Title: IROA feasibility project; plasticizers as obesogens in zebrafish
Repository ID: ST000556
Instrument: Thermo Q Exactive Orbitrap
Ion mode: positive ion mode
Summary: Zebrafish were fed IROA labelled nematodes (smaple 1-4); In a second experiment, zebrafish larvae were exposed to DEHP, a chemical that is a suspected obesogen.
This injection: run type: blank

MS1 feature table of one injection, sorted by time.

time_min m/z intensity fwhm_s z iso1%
12.18 216.096 8.3e4 3 2 24
12.18 293.173 4.6e4 6 - -
12.18 204.588 2.7e4 2 - -
12.19 89.507 8.0e4 3 - -
12.20 82.022 9.4e4 3 - -
12.20 161.987 1.7e4 8 - -
12.20 102.064 2.3e4 3 - -
12.20 413.289 1.9e4 2 - -
12.20 317.279 5.7e4 3 - -
12.20 339.262 2.6e4 2 1 15
12.21 82.022 8.4e4 5 - -
12.21 153.127 5.5e4 3 - -
12.22 337.235 1.7e4 3 - -
12.22 309.169 9.2e4 3 1 23
12.23 317.135 1.8e4 2 - -
12.23 135.080 1.0e5 7 - -
12.23 307.248 2.3e4 2 - -
12.23 329.229 1.7e4 2 - -
12.23 219.047 1.7e4 3 - -
12.24 324.273 3.0e4 2 1 16
12.24 99.557 1.7e4 33 - -
12.24 227.200 8.1e4 3 1 13
12.24 312.228 2.5e4 3 - -
12.25 113.036 7.0e4 72 - -
12.25 263.220 4.4e4 3 - -
12.25 285.203 4.0e4 3 - -
12.25 84.057 2.3e4 2 - -
12.25 209.189 2.0e4 3 - -
12.25 100.534 1.6e4 6 - -
12.25 73.532 3.5e4 1 - -
12.25 280.247 3.3e4 3 - -
12.25 413.333 1.9e4 3 - -
12.25 241.215 1.8e4 3 - -
12.26 89.507 1.0e5 5 - -
12.27 373.294 4.1e4 2 1 27
12.27 191.105 1.7e4 6 - -
12.28 241.178 4.4e4 3 - -
12.28 219.194 2.7e4 2 - -
12.28 217.122 2.6e4 6 - -
12.28 413.289 2.0e4 2 - -
12.29 89.507 7.6e4 2 - -
12.29 253.215 1.8e4 2 - -
12.30 82.022 8.0e4 3 - -
12.30 295.189 6.1e4 3 1 23
12.32 318.300 1.2e5 3 1 19
12.32 523.385 4.8e4 5 1 39
12.32 73.532 4.4e4 6 - -
12.32 288.289 3.7e4 3 1 17
12.32 340.281 2.8e4 3 - -
12.32 331.217 1.8e4 15 - -
12.32 111.055 1.8e4 7 - -
12.33 545.366 3.6e4 5 1 34
12.33 82.019 1.9e4 2 - -
12.34 91.505 2.1e4 16 - -
12.34 345.226 1.9e4 3 - -
12.35 235.642 1.8e4 3 - -
12.35 88.023 1.1e5 32 - -
12.35 373.293 7.1e4 3 1 28
12.35 391.306 6.9e4 2 1 18
12.35 355.283 3.7e4 3 - -
12.35 90.550 2.4e4 9 - -
12.35 235.167 2.0e4 5 - -
12.35 433.330 1.6e4 4 - -
12.36 82.022 7.6e4 2 - -
12.36 183.174 5.6e4 9 1 16
12.36 309.169 2.2e4 3 - -
12.36 125.132 2.0e4 5 - -
12.36 221.151 1.8e4 9 - -
12.37 73.532 3.3e4 3 - -
12.37 255.195 3.2e4 4 - -
12.37 189.607 2.4e4 2 - -
12.37 251.000 2.4e4 3 - -
12.38 111.117 1.3e5 3 1 11
12.38 239.162 5.5e4 3 - -
12.38 153.091 3.5e4 4 - -
12.38 331.002 7.0e4 3 1 11
12.38 348.988 6.9e4 3 1 15
12.38 290.268 6.4e4 3 1 22
12.38 169.093 3.2e4 3 - -
12.38 352.982 2.2e4 3 - -
12.38 265.178 1.9e4 3 - -
12.41 102.062 4.2e4 7 - -
12.41 437.193 2.3e4 3 1 28
12.41 205.122 1.7e4 4 - -
12.42 82.022 7.9e4 4 - -
12.43 382.316 1.8e4 2 - -
12.43 103.075 5.2e4 3 - -
12.43 277.178 4.3e4 7 1 26
12.43 107.070 2.7e4 3 - -
12.43 172.051 2.2e4 2 - -
12.44 262.143 1.6e4 3 - -
12.45 83.517 3.2e4 13 - -
12.45 331.002 2.6e4 2 - -
12.45 348.988 2.6e4 2 - -
12.46 191.143 8.4e4 3 1 16
12.46 195.137 7.3e4 3 1 11
12.46 82.019 1.7e4 5 - -
12.46 213.148 1.2e5 3 1 13
12.47 90.507 4.5e4 2 - -
12.47 227.164 2.9e4 3 - -
12.47 73.532 3.9e4 6 - -
12.48 89.507 7.7e4 7 - -
12.48 129.091 1.8e4 9 - -
12.50 229.143 2.0e4 3 - -
12.50 273.206 3.3e4 3 - -
12.50 252.122 1.9e4 3 - -
12.51 198.112 1.7e4 3 - -
12.52 311.185 1.3e5 3 1 25
12.52 90.507 4.9e4 3 - -
12.52 111.055 1.6e4 3 - -
12.52 89.507 8.4e4 4 - -
12.52 288.253 3.0e4 2 - -
12.52 216.095 2.2e4 3 - -
12.52 193.158 2.1e4 4 - -
12.53 82.022 7.2e4 18 - -
12.53 310.234 2.8e4 3 - -
12.53 293.174 2.7e4 4 - -
12.53 137.096 2.0e4 4 - -
12.53 102.028 3.5e4 2 - -
12.53 281.247 1.7e4 2 - -
12.54 211.169 4.0e4 8 1 15
12.55 73.532 3.6e4 7 - -
12.55 437.193 1.8e4 4 1 34
12.56 89.507 7.8e4 2 - -
12.57 92.522 9.0e4 32 - -
12.57 243.195 3.5e4 2 - -
12.58 217.180 9.8e4 3 1 15
12.58 169.093 4.5e4 3 2 20
12.58 309.169 1.8e4 2 - -
12.59 189.607 2.8e4 2 - -
12.59 323.256 2.5e4 3 - -
12.59 283.262 1.6e4 4 - -
12.60 256.226 2.7e4 12 - -
12.60 132.531 2.4e4 11 - -
12.60 91.504 2.0e4 8 - -
12.61 281.173 1.8e4 3 - -
12.61 244.262 1.3e5 3 1 19
12.61 102.028 3.1e4 5 - -
12.62 241.142 8.8e4 3 1 12
12.62 235.132 3.8e4 10 - -
12.62 310.257 3.1e4 3 - -
12.62 257.114 2.2e4 6 - -
12.62 337.235 2.0e4 4 - -
12.62 181.122 1.0e5 3 1 12
12.62 90.507 4.8e4 14 - -
12.62 87.080 2.4e4 3 - -
12.62 181.075 1.7e4 3 - -
12.63 278.208 3.2e4 14 - -
12.64 111.055 1.8e4 2 - -
12.65 89.507 7.2e4 4 - -
12.65 548.155 3.0e4 2 - -
12.65 84.058 1.7e4 5 - -
12.65 85.101 5.8e4 3 - -
12.65 71.085 2.4e4 3 - -
12.66 598.449 9.1e4 5 1 36
12.66 293.152 4.0e4 3 1 17
12.66 581.423 2.6e4 5 1 35
12.66 263.161 2.0e4 26 - -
12.66 253.106 2.8e4 2 - -
12.67 186.185 2.2e4 3 - -
12.67 603.408 1.7e4 5 1 43
12.67 102.007 3.7e4 10 - -
12.68 335.183 4.5e4 3 - -
12.69 330.227 8.7e4 2 1 16
12.69 217.104 6.1e4 3 2 23
12.69 239.127 4.9e4 3 - -
12.69 267.194 3.2e4 3 - -
12.69 225.111 2.6e4 3 - -
12.70 82.537 1.3e5 2 - -
12.70 288.289 7.6e4 3 1 23
12.70 288.254 1.7e4 3 - -
12.72 195.138 2.1e4 5 - -
12.72 216.922 2.1e4 34 - -
12.72 82.537 1.2e5 6 - -
12.72 219.195 1.0e5 3 1 15
12.72 299.256 8.6e4 3 1 19
12.72 317.268 4.1e4 3 - -
12.72 339.250 3.4e4 3 - -
12.72 83.517 2.7e4 13 - -
12.72 241.178 2.6e4 3 - -
12.73 236.222 6.1e4 3 1 12
12.73 281.247 3.9e4 3 1 20
12.73 219.138 1.7e4 2 - -
12.73 89.506 6.4e4 3 - -
12.73 290.208 2.4e4 3 - -
12.74 268.227 1.9e4 3 - -
12.74 243.194 1.6e4 3 - -
12.75 200.237 4.0e4 3 - -
12.75 244.226 3.6e4 3 - -
12.76 82.022 5.9e4 35 - -
12.76 249.147 2.1e4 3 - -
12.76 186.185 5.0e4 3 - -
12.76 200.109 2.4e4 2 - -
12.76 397.111 2.2e4 3 - -
12.76 102.066 1.6e4 11 - -
12.77 89.507 6.5e4 1 - -
12.77 187.585 4.1e4 2 2 23
12.77 228.612 2.4e4 3 - -
12.77 239.127 2.2e4 5 - -
12.77 196.591 9.3e4 3 2 21
12.77 339.152 5.1e4 3 1 24
12.77 374.164 2.8e4 3 1 27
12.77 101.023 2.5e4 3 - -
12.77 277.178 1.9e4 3 - -
12.77 312.215 1.6e4 2 - -
12.78 225.147 7.8e4 3 1 13
12.78 460.269 5.6e4 3 1 22
12.78 221.117 3.5e4 2 - -
12.78 233.210 3.5e4 2 - -
12.78 432.237 6.9e4 3 1 31
12.78 446.253 3.5e4 2 - -
12.78 119.086 2.0e4 3 - -
12.78 198.185 1.6e4 3 - -
12.79 415.212 1.2e5 3 1 30
12.79 453.167 6.6e4 3 1 29
12.79 90.507 4.1e4 1 - -
12.79 241.215 2.1e4 3 - -
12.79 171.138 1.2e5 3 1 9
12.79 197.153 5.3e4 6 - -
12.79 334.294 4.7e4 2 1 21
12.79 84.058 2.2e4 4 - -
12.80 339.250 6.2e4 3 1 25
12.80 219.138 3.3e4 3 - -
12.80 263.237 2.5e4 2 - -
12.80 265.178 2.1e4 3 - -
12.80 158.096 1.7e4 162 - -
12.80 153.127 6.6e4 3 1 10
12.80 73.532 3.0e4 32 - -
12.80 225.060 1.8e4 2 - -
12.80 198.535 1.7e4 2 - -
12.81 197.537 1.2e5 2 2 27
12.81 315.092 6.5e4 3 1 27
12.81 224.063 3.1e4 3 - -
12.81 243.195 1.8e4 3 - -
12.81 219.174 1.2e5 3 1 17
12.81 353.048 4.3e4 2 1 29
12.81 108.536 3.7e4 70 - -
12.82 528.407 2.7e4 4 - -
12.82 82.537 1.2e5 32 - -
12.82 91.505 2.2e4 19 - -
12.83 235.132 3.3e4 4 - -
12.83 89.506 6.4e4 2 - -
12.83 90.507 4.3e4 23 - -
12.83 261.181 1.8e4 2 - -
12.84 84.058 1.8e4 2 - -
12.84 183.174 4.7e4 6 - -
12.85 299.185 2.4e4 2 - -
12.85 239.164 1.9e4 3 - -
12.86 84.058 2.0e4 2 - -
12.86 353.144 4.7e4 14 - -
12.87 205.158 4.0e4 31 - -
12.87 102.055 2.2e4 3 - -
12.87 89.507 6.2e4 3 - -
12.87 244.226 4.0e4 2 1 16
12.88 245.150 3.7e4 20 - -
12.88 200.201 1.2e5 3 1 15
12.88 84.058 2.0e4 4 - -
12.88 343.244 1.6e4 2 - -
12.88 244.154 1.6e4 3 - -
12.89 227.164 9.2e4 3 1 16
12.89 321.263 2.5e4 3 - -
12.89 227.128 1.3e5 3 1 13
12.89 249.109 9.8e4 3 1 14
12.89 209.154 4.1e4 4 - -
12.89 572.437 3.8e4 5 1 34
12.89 338.289 3.7e4 3 1 26
12.89 243.195 2.0e4 3 - -
12.90 89.507 6.0e4 3 - -
12.90 155.106 4.2e4 5 - -
12.90 239.127 2.2e4 3 - -
12.90 79.018 1.4e5 2 - -
12.92 231.158 5.9e4 3 - -
12.92 253.140 4.8e4 2 1 16
12.92 167.107 3.7e4 3 - -
12.92 233.153 1.8e4 4 - -
12.92 277.237 1.2e5 3 1 15
12.92 88.023 9.2e4 25 - -
12.92 288.289 5.7e4 3 1 21
12.92 102.061 2.6e4 39 - -
12.93 294.262 1.2e5 3 1 15
12.93 299.220 1.2e5 3 1 19
12.93 101.060 2.7e4 17 - -
12.93 165.091 1.9e4 3 - -
12.93 186.185 1.7e4 3 - -
12.93 139.111 2.3e4 14 - -
12.93 187.147 2.0e4 26 - -
12.94 528.409 6.0e4 5 1 33
12.95 84.058 2.1e4 2 - -
12.95 89.506 6.0e4 2 - -
12.95 182.009 2.5e4 3 - -
12.95 102.028 2.4e4 10 - -
12.96 265.178 1.0e5 3 1 16
12.96 185.153 8.6e4 8 1 12
12.96 361.232 2.0e4 3 - -
12.97 263.237 6.5e4 3 1 20
12.97 198.624 2.6e4 2 - -
12.97 334.294 1.4e5 3 1 18
12.97 167.142 2.8e4 9 - -
12.97 207.630 1.9e4 2 - -
12.97 405.224 1.8e4 3 - -
12.98 656.491 4.7e4 5 1 38
12.98 109.101 2.3e4 5 - -
12.98 84.058 2.2e4 2 - -
12.98 484.382 1.1e5 5 1 28
12.98 89.506 6.0e4 2 - -
12.98 107.070 3.6e4 3 - -
12.98 287.221 2.5e4 2 - -
12.99 244.263 2.6e4 3 - -
12.99 467.356 1.7e4 6 - -
12.99 250.238 8.0e4 2 1 15
12.99 215.163 5.5e4 3 1 15
12.99 237.146 1.9e4 3 - -
13.00 241.107 7.2e4 2 1 17
13.00 200.201 4.8e4 2 - -
13.00 127.111 3.8e4 3 - -
13.00 286.309 3.1e4 3 1 28
13.00 237.184 2.1e4 19 - -
13.01 79.018 1.3e5 1 - -
13.01 233.190 1.1e5 3 1 20
13.02 84.058 2.5e4 3 - -
13.02 423.330 3.1e4 5 - -
13.02 111.055 1.7e4 4 - -
13.03 79.018 1.3e5 4 - -
13.03 227.199 7.8e4 3 1 15
13.03 170.056 3.2e4 3 - -
13.03 445.312 3.0e4 9 - -
13.03 285.205 2.0e4 23 - -
13.03 209.190 1.8e4 4 - -
13.03 88.076 1.3e5 24 1 6
13.03 292.256 1.7e4 3 - -
13.04 223.169 4.9e4 35 - -
13.04 378.212 2.4e4 3 - -
13.04 102.008 1.9e4 3 - -
13.04 177.127 2.0e4 2 - -
13.04 383.165 1.8e4 2 - -
13.05 256.263 5.6e4 4 1 16
13.06 281.172 6.9e4 3 1 18
13.06 241.180 2.8e4 3 - -
13.06 316.284 2.4e4 4 - -
13.06 190.099 3.0e4 2 - -
13.06 203.127 2.4e4 3 - -
13.06 89.506 5.6e4 2 - -
13.07 267.195 1.7e4 4 - -
13.07 84.058 2.6e4 3 - -
13.08 401.288 7.4e4 6 1 27
13.08 379.303 5.2e4 5 1 24
13.08 197.190 6.5e4 10 1 18
13.08 457.203 2.9e4 3 1 24
13.08 85.101 1.8e4 6 - -
13.08 572.436 1.8e4 3 - -
13.09 302.232 1.9e4 18 - -
13.10 79.018 1.3e5 2 - -
13.10 112.037 1.7e4 5 - -
13.11 307.188 6.2e4 28 - -
13.11 315.252 2.4e4 3 - -
13.11 109.022 3.5e4 33 - -
13.11 235.168 2.4e4 5 - -
13.11 297.242 2.0e4 3 - -
13.11 257.210 1.7e4 2 - -
13.12 252.196 5.0e4 3 - -
13.12 277.178 1.9e4 9 - -
13.12 528.408 3.1e4 3 1 37
13.12 200.201 2.9e4 3 - -
13.13 141.091 4.7e4 3 - -
13.13 84.058 2.5e4 4 - -
13.13 249.109 2.2e4 3 - -
13.13 111.055 1.7e4 2 - -
13.14 357.261 1.2e5 6 1 21
13.14 353.307 5.1e4 6 - -
13.15 217.122 9.8e4 5 1 17
13.15 167.107 1.7e4 3 - -
13.15 193.122 1.7e4 4 - -
13.15 255.232 3.0e4 5 - -
13.15 258.279 3.0e4 3 - -
13.15 208.098 2.2e4 2 - -
13.16 79.018 1.1e5 7 - -
13.16 214.253 1.1e5 5 1 18
13.16 293.174 1.7e4 2 - -
13.16 484.382 5.1e4 4 1 32
13.17 312.215 3.2e4 7 - -
13.18 267.194 2.5e4 4 - -
13.18 84.058 2.5e4 1 - -
13.18 271.145 1.8e4 29 - -
13.19 89.506 5.7e4 7 - -
13.19 286.309 3.4e4 3 - -
13.19 259.167 2.8e4 17 - -
13.20 105.033 4.0e4 3 - -
13.20 373.256 2.4e4 2 - -
13.21 440.358 9.0e4 4 1 25
13.21 163.075 6.4e4 2 - -
13.21 84.058 2.6e4 3 - -
13.21 295.225 2.4e4 12 - -
13.21 253.179 6.9e4 3 1 17
13.21 221.117 5.6e4 3 - -
13.21 172.557 1.6e4 3 - -
13.24 199.169 1.0e5 4 1 15
13.25 247.226 1.2e5 5 1 16
13.25 264.253 4.4e4 6 1 14
13.25 358.169 2.1e4 2 - -
13.25 205.122 9.5e4 2 1 11
